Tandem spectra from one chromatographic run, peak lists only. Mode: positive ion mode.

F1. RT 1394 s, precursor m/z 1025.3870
Intense (>33%): 357.120 | Moderate (8-33%): 358.123	691.252	692.253 | Faint (<8%): 375.132	398.147

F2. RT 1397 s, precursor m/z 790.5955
Intense (>33%): 291.218	407.304	773.560	774.563 | Moderate (8-33%): 117.089	335.148	337.168	349.247	367.282	405.287	436.308	456.279	457.163	458.247	465.331	465.529	479.280	484.348	523.375	581.415	759.453	775.556

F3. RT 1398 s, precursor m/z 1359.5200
Intense (>33%): 357.122	691.254 | Moderate (8-33%): 358.124	398.147	692.255 | Faint (<8%): 375.134	693.258

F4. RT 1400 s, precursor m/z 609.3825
Intense (>33%): 105.066	338.260 | Moderate (8-33%): 106.071	276.138	316.276	373.235	411.363	607.374	609.382 | Faint (<8%): 95.079	120.095	269.144	292.089	307.362	317.292	339.251	339.727	382.201	489.267	551.349	571.482	606.143

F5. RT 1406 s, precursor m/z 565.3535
Intense (>33%): 105.068 | Moderate (8-33%): 106.074	563.322 | Faint (<8%): 130.040	270.028	353.263	536.405

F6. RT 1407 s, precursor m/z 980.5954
Intense (>33%): 105.064	523.371	980.590 | Moderate (8-33%): 89.057	270.030	295.173	336.094	346.062	399.185	407.223	413.311	418.144	471.352	487.380	515.242	588.330	613.193	629.366	667.419	736.299	776.764	966.556

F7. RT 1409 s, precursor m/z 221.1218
Intense (>33%): 91.059	105.067	119.076 | Moderate (8-33%): 103.059	104.056	106.071	107.039	117.072	125.840	131.045	133.100	146.068	149.051	151.092	165.053 | Faint (<8%): 121.053

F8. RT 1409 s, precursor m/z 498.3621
Intense (>33%): 103.039	273.240	341.183	481.333 | Moderate (8-33%): 105.066	130.040	133.085	263.157	295.171	313.178	432.304	482.349	483.355	498.363 | Faint (<8%): 104.051	131.030	141.159	154.078	297.176	355.322	435.328	496.430

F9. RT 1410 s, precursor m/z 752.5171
Intense (>33%): 752.507 | Moderate (8-33%): 121.064	135.076	270.023	271.773	277.218	285.134	316.175	359.166	415.328	423.297	735.496	736.482	749.513	750.523 | Faint (<8%): 256.158	272.109	343.158	430.178	453.260	502.389	715.332

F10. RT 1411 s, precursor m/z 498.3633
Intense (>33%): 103.037 | Moderate (8-33%): 130.043	273.239	295.176	341.180	435.327	481.339	482.340	483.325 | Faint (<8%): 104.041	105.070	131.046	133.085	141.167	297.180	313.186	423.326

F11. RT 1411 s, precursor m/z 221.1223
Intense (>33%): 91.052	103.056	105.071	108.055	115.062	117.066	119.093	131.044	145.063	149.058 | Moderate (8-33%): 51.970	104.921	106.070	116.055	121.063	123.040	137.059 | Faint (<8%): 111.880

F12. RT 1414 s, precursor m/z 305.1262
Intense (>33%): 305.128 | Moderate (8-33%): 91.052	117.058	118.064	277.137	290.109 | Faint (<8%): 89.033	103.057	105.072	107.077	115.053	116.062	121.066	132.076	133.085	142.058	144.056	262.081	273.109	286.138	289.099	291.104

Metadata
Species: Bacteria (unidentified marine isolate)
MS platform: micrOTOF-Q II
Material: bacterial culture extract
Insecticidal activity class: C
Medium: A1 liquid medium
Method: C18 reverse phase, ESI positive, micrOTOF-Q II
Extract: ethyl acetate
Title: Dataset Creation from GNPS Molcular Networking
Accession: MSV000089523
